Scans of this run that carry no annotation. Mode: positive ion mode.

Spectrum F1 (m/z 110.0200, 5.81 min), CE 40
56.9651=63%, 67.0543=4%, 72.9370=4%
79.0177=24%, 87.0041=100%, 88.0044=12%
88.0232=48%, 90.9477=5%, 96.0095=26%
97.0095=14%, 97.0285=4%

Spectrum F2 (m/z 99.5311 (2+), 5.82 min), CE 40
56.9651=100%, 58.5049=9%, 67.5100=40%
76.5151=47%, 77.0129=5%, 79.0180=24%
85.5206=14%, 87.0040=9%, 88.0232=29%
97.0082=5%, 97.0286=6%, 113.9640=5%

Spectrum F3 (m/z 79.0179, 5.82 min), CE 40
56.9651=100%, 58.5049=8%, 67.5100=41%
76.5152=47%

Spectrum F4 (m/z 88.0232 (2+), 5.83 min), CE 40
56.9651=100%, 58.5049=4%, 67.5099=35%
70.0652=4%, 76.5152=48%, 77.0129=3%
79.0179=6%, 85.5206=9%, 88.0233=9%

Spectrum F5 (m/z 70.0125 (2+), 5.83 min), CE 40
56.9651=100%, 58.5049=3%, 67.5100=44%
76.5151=50%, 85.5207=5%

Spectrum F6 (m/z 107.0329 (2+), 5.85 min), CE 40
56.1667=14%, 56.9651=44%, 60.6878=12%
70.9663=12%, 71.9294=12%, 79.0541=27%
87.0037=16%, 88.9524=24%, 97.0076=100%
97.8482=12%, 200.9638=12%

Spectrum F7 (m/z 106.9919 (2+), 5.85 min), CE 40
50.3533=16%, 50.5125=16%, 52.3166=20%
56.9651=68%, 57.7516=19%, 60.9578=17%
62.5996=20%, 79.0543=96%, 88.9525=40%
93.4498=17%, 97.0074=100%, 140.0722=19%
176.4339=19%, 193.4629=18%

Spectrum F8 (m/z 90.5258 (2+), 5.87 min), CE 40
56.9651=100%, 58.5047=8%, 67.5100=42%
76.5152=57%, 79.0179=7%, 85.5205=11%
88.0230=15%

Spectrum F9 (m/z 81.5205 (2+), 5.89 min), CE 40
56.9651=100%, 58.5048=4%, 59.5213=6%
60.9580=7%, 67.5099=43%, 68.5265=4%
71.0291=11%, 76.5152=61%, 78.5117=3%
85.5206=11%

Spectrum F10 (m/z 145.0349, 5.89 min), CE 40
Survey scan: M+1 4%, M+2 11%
56.9651=17%, 58.0654=7%, 78.9970=5%
84.9597=100%, 85.0285=3%, 85.9634=3%
97.0077=22%, 99.0036=4%, 99.0439=4%
102.9703=25%, 120.9807=14%, 122.0191=64%

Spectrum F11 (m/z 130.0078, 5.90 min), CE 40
56.9650=15%, 67.0541=5%, 68.9521=4%
71.9292=7%, 78.9971=13%, 83.0491=5%
84.0444=11%, 84.9597=22%, 88.0393=5%
88.9524=13%, 97.0078=100%, 107.9508=5%
120.0235=14%, 125.9608=14%

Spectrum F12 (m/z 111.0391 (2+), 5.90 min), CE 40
56.9651=100%, 67.5100=43%, 76.5151=72%
77.0128=14%, 79.0179=64%, 85.5205=20%
87.0040=61%, 88.0041=20%, 88.0231=77%
96.0094=15%, 97.0096=29%, 97.0286=12%
113.9634=16%, 131.9741=16%

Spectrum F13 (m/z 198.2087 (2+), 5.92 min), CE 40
58.0655=100%, 84.0808=3%, 140.1430=30%
256.2744=12%

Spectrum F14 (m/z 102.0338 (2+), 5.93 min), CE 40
56.9651=100%, 58.5048=8%, 67.5100=46%
76.5151=45%, 79.0179=29%, 84.9597=6%
85.5206=5%, 88.0231=30%

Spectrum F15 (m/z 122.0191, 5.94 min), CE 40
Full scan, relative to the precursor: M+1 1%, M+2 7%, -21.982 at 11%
56.9651=100%, 61.0398=10%, 78.9970=6%
79.0178=63%, 84.9597=20%, 88.0232=85%
95.0492=3%, 97.0078=42%, 97.0282=4%
99.0035=7%, 102.9704=7%, 122.0191=87%

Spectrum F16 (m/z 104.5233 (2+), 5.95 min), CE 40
56.9651=93%, 58.0655=70%, 60.0810=38%
60.9580=100%, 61.0400=14%, 67.5100=30%
69.5067=36%, 76.5151=27%, 78.5117=46%
81.0142=30%, 84.9597=47%, 88.0234=26%
91.0105=24%, 102.9704=22%

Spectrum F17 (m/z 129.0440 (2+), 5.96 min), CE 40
55.0546=38%, 56.9651=65%, 58.0655=24%
67.5100=16%, 76.5151=24%, 78.9972=8%
79.0179=20%, 83.0491=20%, 83.0605=8%
88.0230=39%, 88.9527=17%, 97.0077=100%
100.1122=11%, 120.0235=18%

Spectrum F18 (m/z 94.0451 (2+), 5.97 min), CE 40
56.9651=6%, 59.5214=21%, 68.5265=12%
71.0291=100%, 71.5296=14%, 72.0280=6%
77.5318=5%, 80.0344=45%, 80.5352=7%
100.0243=4%

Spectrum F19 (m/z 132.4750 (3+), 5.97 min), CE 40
55.0546=12%, 58.0655=100%, 59.0687=5%
69.0700=8%, 72.9370=6%, 85.0887=20%
85.5905=3%, 86.0963=4%, 100.1120=7%
123.1164=5%, 140.1432=21%, 157.1699=14%

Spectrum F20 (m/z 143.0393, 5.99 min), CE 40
56.9425=5%, 56.9651=13%, 72.9370=5%
84.9597=100%, 90.9477=3%, 97.0077=8%
102.9704=26%, 113.9634=4%, 120.0234=11%
120.9806=14%, 131.9739=4%

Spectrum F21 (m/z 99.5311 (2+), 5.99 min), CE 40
56.9651=100%, 58.5048=9%, 67.5100=43%
76.5151=59%, 77.0127=5%, 79.0179=24%
85.5206=14%, 86.0180=6%, 87.0040=18%
88.0231=32%, 97.0095=7%, 97.0286=5%
113.9635=12%, 131.9740=10%

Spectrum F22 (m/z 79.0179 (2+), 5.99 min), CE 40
56.9651=100%, 58.5049=5%, 67.5100=37%
76.5152=46%, 85.5205=7%

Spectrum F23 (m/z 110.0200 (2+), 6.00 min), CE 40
56.9651=15%, 67.5100=9%, 72.9372=4%
76.5151=11%, 77.9985=6%, 79.0179=11%
87.0040=100%, 87.5056=5%, 88.0042=5%
88.0232=14%, 96.0094=22%, 97.0095=7%
113.9635=23%, 131.9740=23%

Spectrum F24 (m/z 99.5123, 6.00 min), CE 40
56.9651=100%, 72.9370=6%, 77.0126=6%
79.0179=23%, 87.0040=20%, 88.0231=31%
96.0094=7%, 97.0095=5%

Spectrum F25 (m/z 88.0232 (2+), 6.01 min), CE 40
56.9651=100%, 58.5048=4%, 67.5100=35%
70.0651=6%, 76.5152=52%, 77.0128=6%
79.0179=7%, 85.5205=13%, 86.0180=4%
88.0230=9%

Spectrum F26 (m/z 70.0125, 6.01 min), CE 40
56.9651=100%, 58.5050=7%, 63.8758=3%
67.5100=45%

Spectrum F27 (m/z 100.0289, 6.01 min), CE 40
56.9651=100%, 77.0127=8%, 79.0178=22%
86.0179=5%, 88.0231=28%

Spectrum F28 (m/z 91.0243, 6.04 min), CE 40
56.9651=100%, 79.0179=8%, 88.0232=9%

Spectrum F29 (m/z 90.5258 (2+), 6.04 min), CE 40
56.9651=100%, 58.5049=9%, 67.5100=41%
76.5152=51%, 79.0178=7%, 85.5206=9%
88.0233=12%

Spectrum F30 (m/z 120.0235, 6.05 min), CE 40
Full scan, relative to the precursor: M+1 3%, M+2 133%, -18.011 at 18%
56.9652=15%, 60.0446=5%, 61.0399=22%
78.9970=15%, 84.9595=38%, 97.0077=100%
102.9700=12%, 120.0235=59%

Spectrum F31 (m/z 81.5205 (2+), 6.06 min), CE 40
56.9651=100%, 58.5050=4%, 59.5215=7%
60.9579=5%, 67.5099=40%, 68.5265=6%
71.0293=12%, 76.5152=62%, 85.5205=10%

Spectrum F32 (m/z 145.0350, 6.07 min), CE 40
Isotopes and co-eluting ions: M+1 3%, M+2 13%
56.9651=12%, 58.0654=4%, 78.9971=5%
84.9597=87%, 85.0285=4%, 97.0077=29%
99.0033=5%, 102.9704=23%, 120.9807=14%
121.9663=3%, 122.0191=100%

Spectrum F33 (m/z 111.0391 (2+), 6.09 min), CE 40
56.9651=98%, 58.5048=12%, 67.5100=45%
76.5152=60%, 79.0179=56%, 85.5207=20%
87.0040=100%, 88.0043=30%, 88.0231=67%
96.0095=17%, 97.0095=26%, 113.9633=26%
115.9640=11%, 131.9739=20%

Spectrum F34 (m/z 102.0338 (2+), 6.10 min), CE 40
56.9651=100%, 58.5048=8%, 67.5100=46%
76.5152=48%, 79.0179=28%, 85.5206=4%
88.0232=30%

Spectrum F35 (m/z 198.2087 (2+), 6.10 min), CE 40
58.0655=100%, 59.0688=3%, 84.0806=4%
140.1431=28%, 143.1543=3%, 256.2744=11%

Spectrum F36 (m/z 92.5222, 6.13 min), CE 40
56.9651=26%, 58.9612=17%, 59.9612=5%
60.9580=100%, 71.0293=5%, 81.0144=6%
84.9598=6%, 90.0195=10%

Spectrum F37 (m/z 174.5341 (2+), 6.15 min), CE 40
55.3306=20%, 56.9649=19%, 92.9001=100%
135.5497=19%, 137.0454=26%, 151.9375=96%
231.7641=20%, 246.6674=18%, 265.4449=19%

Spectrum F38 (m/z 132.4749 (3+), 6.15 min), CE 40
55.0546=15%, 58.0655=100%, 69.0701=5%
72.9372=19%, 85.0887=28%, 86.0966=34%
90.9478=16%, 99.0033=9%, 100.1121=7%
113.9635=6%, 122.0193=12%, 123.1170=5%
140.1431=19%, 157.1702=12%

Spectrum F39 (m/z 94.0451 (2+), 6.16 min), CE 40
59.5213=19%, 68.5265=13%, 71.0292=100%
71.5295=16%, 72.0279=8%, 80.0344=44%
80.5351=7%, 81.0334=4%, 82.5371=4%
100.0243=4%

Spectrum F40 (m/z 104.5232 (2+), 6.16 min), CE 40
56.9651=73%, 58.0655=38%, 60.0812=10%
60.9579=100%, 61.0400=11%, 67.5100=23%
69.5064=54%, 76.5151=25%, 78.5117=59%
81.0143=36%, 84.9600=37%, 88.0232=18%
90.0196=37%, 91.0103=23%

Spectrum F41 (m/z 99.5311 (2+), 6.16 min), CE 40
56.9651=100%, 58.5048=7%, 67.5100=44%
72.9372=6%, 76.5151=60%, 79.0177=24%
85.5205=17%, 87.0041=30%, 88.0232=34%
96.0091=9%, 97.0096=5%, 97.0285=5%
113.9634=16%, 131.9744=10%

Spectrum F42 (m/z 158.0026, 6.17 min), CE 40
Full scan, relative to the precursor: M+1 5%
55.9347=84%, 58.0655=10%, 72.9371=25%
78.9970=17%, 90.9478=20%, 97.0076=100%
106.9918=17%, 111.9682=9%, 125.0022=89%
125.9615=10%, 128.9506=20%, 129.9792=12%
146.9614=32%, 153.9558=18%

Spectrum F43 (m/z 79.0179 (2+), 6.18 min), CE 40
56.9651=100%, 58.5048=5%, 67.5100=37%
76.5152=50%, 85.5205=9%

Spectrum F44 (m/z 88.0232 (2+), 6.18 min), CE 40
56.9651=100%, 58.5048=5%, 60.0447=4%
67.5100=33%, 70.0652=11%, 76.5152=44%
77.0128=4%, 79.0178=5%, 85.5206=10%
86.0180=4%, 88.0232=9%

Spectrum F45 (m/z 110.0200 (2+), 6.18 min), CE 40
56.9651=10%, 67.5100=4%, 72.9372=4%
76.5151=7%, 77.9986=4%, 79.0179=7%
87.0040=100%, 87.5056=5%, 88.0042=5%
88.0232=7%, 96.0095=21%, 97.0095=6%
113.9634=24%, 131.9740=21%

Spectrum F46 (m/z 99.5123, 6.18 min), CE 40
56.9651=100%, 72.9372=6%, 77.0129=4%
79.0179=21%, 87.0040=29%, 88.0232=29%
96.0095=4%, 97.0096=5%

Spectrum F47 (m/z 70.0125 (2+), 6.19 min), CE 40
56.9650=100%, 58.0640=5%, 58.5048=6%
63.5690=6%, 66.9225=5%, 67.1985=5%
67.5101=53%, 76.5154=52%, 84.1097=5%
104.0568=5%

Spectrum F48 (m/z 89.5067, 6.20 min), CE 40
56.9650=100%, 79.0179=9%, 87.0040=4%

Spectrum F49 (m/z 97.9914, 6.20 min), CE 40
55.9347=3%, 56.9651=12%, 72.9372=13%
77.9989=4%, 86.0064=5%, 87.0040=100%
90.9477=12%, 96.0094=19%

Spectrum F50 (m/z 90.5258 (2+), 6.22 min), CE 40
56.9651=100%, 58.5048=10%, 67.5100=45%
76.5152=53%, 79.0179=8%, 85.5206=9%
88.0233=11%

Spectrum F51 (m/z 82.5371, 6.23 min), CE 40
56.9651=60%, 71.0291=100%, 80.0344=41%

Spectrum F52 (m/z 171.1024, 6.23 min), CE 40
109.0744=14%, 125.0978=5%, 126.1009=100%

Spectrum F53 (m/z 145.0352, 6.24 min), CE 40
56.9651=11%, 78.9970=8%, 84.9597=86%
97.0077=33%, 99.0032=5%, 102.9704=22%
120.9808=12%, 121.9661=3%, 122.0192=100%

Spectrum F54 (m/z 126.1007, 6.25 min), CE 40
56.9651=21%, 84.9597=91%, 97.0741=8%
99.0898=8%, 102.9701=14%, 109.0745=49%
120.9807=7%, 126.1006=100%

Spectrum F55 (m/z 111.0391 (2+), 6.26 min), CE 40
56.9651=62%, 67.5100=30%, 76.5152=40%
79.0179=40%, 85.5205=13%, 87.0040=100%
87.5055=11%, 88.0043=20%, 88.0233=51%
96.0093=21%, 97.0094=31%, 113.9637=28%
115.9639=11%, 131.9738=23%

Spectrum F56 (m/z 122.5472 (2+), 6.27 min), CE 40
56.9651=85%, 58.5047=10%, 67.5100=37%
70.0126=6%, 76.5151=44%, 79.0179=76%
85.5204=6%, 88.0232=100%, 88.5249=4%
97.0077=5%, 97.0286=10%

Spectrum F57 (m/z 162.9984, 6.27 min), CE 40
56.9651=5%, 69.0335=5%, 80.9450=31%
84.9597=67%, 98.9555=4%, 102.9706=18%
116.9662=100%, 117.0551=3%, 120.9807=4%
139.9821=52%, 140.0305=4%

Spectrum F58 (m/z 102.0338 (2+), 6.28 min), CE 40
56.9651=100%, 58.5049=8%, 67.5100=45%
76.5151=53%, 79.0179=27%, 85.5204=7%
88.0232=36%, 97.0285=4%

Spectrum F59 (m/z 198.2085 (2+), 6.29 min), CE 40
58.0655=100%, 84.0808=3%, 125.0022=4%
140.1431=27%, 141.1469=3%, 174.9849=5%
256.2739=13%

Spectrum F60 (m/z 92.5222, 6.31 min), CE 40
56.9651=18%, 57.0337=3%, 58.9610=15%
60.9580=100%, 71.0291=4%, 81.0144=4%
90.0198=10%

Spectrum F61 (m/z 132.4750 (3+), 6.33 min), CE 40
58.0655=100%, 69.0702=14%, 72.9372=61%
76.5151=16%, 85.0887=25%, 86.0964=98%
88.0040=19%, 90.9479=37%, 97.0097=28%
98.0072=27%, 99.0032=21%, 108.9581=17%
122.0191=39%, 140.1432=20%

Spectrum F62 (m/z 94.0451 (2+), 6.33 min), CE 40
59.5213=22%, 62.0240=3%, 68.5265=13%
71.0291=100%, 71.5297=13%, 72.0280=8%
80.0344=43%, 80.5351=8%, 81.0334=3%
100.0242=4%, 118.0352=3%

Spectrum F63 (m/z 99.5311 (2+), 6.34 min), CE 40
56.9651=100%, 58.5049=4%, 67.5100=44%
76.5151=69%, 77.0127=12%, 79.0179=23%
85.5207=17%, 87.0040=28%, 88.0231=34%
96.0095=10%, 97.0096=7%, 97.0286=4%
113.9633=17%, 131.9739=15%

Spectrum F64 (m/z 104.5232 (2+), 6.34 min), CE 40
56.9651=41%, 58.0655=23%, 60.5012=6%
60.9580=100%, 61.0400=5%, 67.5098=7%
69.5064=53%, 76.5151=14%, 78.5117=55%
81.0142=26%, 84.9597=17%, 87.5171=6%
88.0231=6%, 90.0197=30%

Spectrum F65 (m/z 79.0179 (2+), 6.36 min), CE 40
56.9651=100%, 58.5049=4%, 67.5100=36%
76.5152=42%, 79.0177=3%, 85.5205=5%

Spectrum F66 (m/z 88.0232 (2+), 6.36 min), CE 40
56.9651=100%, 58.5049=7%, 60.0447=5%
67.5100=34%, 70.0652=14%, 76.5151=43%
77.0127=6%, 79.0180=8%, 85.5205=13%
86.0179=3%, 88.0233=9%

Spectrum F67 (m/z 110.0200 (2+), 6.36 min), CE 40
56.9651=9%, 67.5100=5%, 76.5151=7%
77.9987=5%, 79.0179=6%, 86.0065=4%
87.0040=100%, 87.5056=5%, 88.0041=4%
88.0232=7%, 96.0094=20%, 97.0096=6%
113.9634=25%, 131.9739=21%

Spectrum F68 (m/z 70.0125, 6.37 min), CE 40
51.2963=6%, 56.9651=100%, 57.9551=6%
67.5100=50%

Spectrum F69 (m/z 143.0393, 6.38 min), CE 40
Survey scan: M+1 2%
56.9651=11%, 84.9597=100%, 97.0076=14%
102.9704=28%, 120.0234=22%, 120.9806=15%

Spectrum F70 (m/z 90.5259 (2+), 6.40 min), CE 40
56.9651=100%, 58.5048=7%, 67.5100=42%
76.5152=50%, 79.0178=7%, 85.5205=9%
88.0233=12%

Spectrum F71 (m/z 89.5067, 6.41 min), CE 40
56.9651=100%, 79.0179=10%, 87.0040=6%

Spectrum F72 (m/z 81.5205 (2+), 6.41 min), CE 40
56.9651=100%, 58.5049=5%, 59.5214=5%
67.5100=43%, 68.5267=5%, 71.0291=9%
76.5153=60%, 85.5206=9%

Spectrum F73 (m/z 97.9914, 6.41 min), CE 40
56.9652=12%, 72.9372=17%, 77.9984=7%
86.0067=6%, 87.0041=100%, 90.9477=11%
96.0095=22%

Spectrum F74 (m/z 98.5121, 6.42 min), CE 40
55.9347=4%, 56.9651=68%, 71.0492=4%
72.9372=18%, 77.9989=4%, 79.0179=14%
86.0065=3%, 87.0040=100%, 88.0232=19%
90.9476=12%, 96.0095=27%, 97.0095=4%

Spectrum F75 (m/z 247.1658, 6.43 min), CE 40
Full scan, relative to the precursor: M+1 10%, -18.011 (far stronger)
96.5179=8%, 124.0866=100%, 124.3521=9%
173.2688=8%, 174.7403=8%, 199.4381=9%
205.6546=9%

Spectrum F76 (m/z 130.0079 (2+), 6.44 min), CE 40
71.9295=8%, 87.0040=100%, 88.9527=9%
96.0093=23%, 97.0077=46%, 98.5121=13%
104.9904=4%, 113.9635=10%, 120.0235=6%
125.9610=9%, 131.9740=19%, 148.9769=7%
172.9521=11%, 190.9624=12%

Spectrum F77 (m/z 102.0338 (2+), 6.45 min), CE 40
56.9651=100%, 58.5049=7%, 67.5100=46%
76.5152=50%, 79.0179=28%, 85.5205=8%
88.0233=35%, 97.0284=4%

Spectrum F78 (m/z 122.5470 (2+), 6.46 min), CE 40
56.9651=88%, 58.5048=9%, 67.5100=45%
70.0126=7%, 76.5151=44%, 79.0179=81%
79.5198=4%, 85.5206=6%, 88.0231=100%
88.5249=5%, 97.0285=9%

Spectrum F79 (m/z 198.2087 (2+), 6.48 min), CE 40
58.0655=100%, 59.0689=3%, 97.0074=5%
125.0026=10%, 140.1432=29%, 174.9846=9%
256.2733=10%

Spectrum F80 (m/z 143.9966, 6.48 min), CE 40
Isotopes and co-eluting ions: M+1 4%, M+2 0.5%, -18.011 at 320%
56.9651=14%, 78.9970=4%, 84.9597=100%
97.0077=17%, 102.9703=25%, 120.0235=10%
120.9808=13%, 122.0191=25%

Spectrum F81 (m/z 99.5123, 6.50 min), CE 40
56.9651=100%, 72.9370=7%, 79.0179=18%
86.0179=3%, 87.0041=27%, 88.0232=23%
96.0090=7%, 97.0096=3%

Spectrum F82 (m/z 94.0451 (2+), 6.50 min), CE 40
59.5213=24%, 62.0241=4%, 68.5265=15%
71.0291=100%, 71.5299=12%, 72.0279=6%
80.0344=54%, 80.5350=8%, 81.0333=4%
100.0240=4%, 118.0350=4%

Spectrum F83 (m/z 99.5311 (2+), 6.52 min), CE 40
56.9651=100%, 58.5049=7%, 67.5101=44%
72.9370=6%, 76.5151=54%, 79.0178=26%
85.5206=12%, 87.0041=29%, 88.0043=4%
88.0231=28%, 96.0095=9%, 97.0096=3%
113.9633=23%, 131.9738=13%

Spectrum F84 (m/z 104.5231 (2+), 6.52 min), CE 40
56.9651=34%, 58.0655=23%, 60.9580=100%
61.0398=5%, 67.5100=16%, 69.5065=57%
76.5151=11%, 78.5117=48%, 81.0143=30%
84.9597=13%, 87.5170=6%, 88.0232=9%
90.0195=30%, 91.0102=5%

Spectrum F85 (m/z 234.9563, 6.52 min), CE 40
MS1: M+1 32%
58.0653=100%, 80.7456=77%, 89.2004=72%
136.6189=82%, 144.4604=84%, 145.4168=77%
161.1071=77%, 175.5001=76%, 211.9401=86%

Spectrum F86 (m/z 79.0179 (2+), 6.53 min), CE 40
56.9651=100%, 58.5049=4%, 67.5100=32%
76.5152=55%, 85.5206=9%

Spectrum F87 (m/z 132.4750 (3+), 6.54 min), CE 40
56.9651=26%, 58.0655=61%, 72.9372=72%
76.5151=37%, 85.5207=23%, 86.0966=100%
88.0228=21%, 89.0021=25%, 90.9474=32%
97.0094=43%, 98.0070=42%, 99.0034=35%
108.9580=23%, 122.0192=45%

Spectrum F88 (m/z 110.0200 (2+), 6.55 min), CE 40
56.9651=7%, 67.5101=3%, 72.9372=5%
76.5151=7%, 77.9985=6%, 79.0180=5%
87.0040=100%, 87.5057=6%, 88.0231=5%
90.9477=5%, 96.0094=28%, 97.0095=5%
113.9634=27%, 131.9739=24%

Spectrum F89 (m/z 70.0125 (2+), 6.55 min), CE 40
56.9651=100%, 67.5100=29%, 76.5152=44%
79.5106=6%, 82.7709=6%, 85.5210=7%
115.5156=7%, 120.7205=5%

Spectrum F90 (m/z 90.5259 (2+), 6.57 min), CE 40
56.9651=100%, 58.5049=8%, 67.5100=41%
76.5151=57%, 79.0177=6%, 85.5206=9%
88.0231=12%

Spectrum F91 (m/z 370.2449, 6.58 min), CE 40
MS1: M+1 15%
58.0823=7%, 75.9526=6%, 124.0871=100%
135.1684=8%, 142.8693=7%, 187.9973=7%
190.0918=8%

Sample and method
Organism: Canis lupus familiaris
Instrument: Thermo Q Exactive Orbitrap
Run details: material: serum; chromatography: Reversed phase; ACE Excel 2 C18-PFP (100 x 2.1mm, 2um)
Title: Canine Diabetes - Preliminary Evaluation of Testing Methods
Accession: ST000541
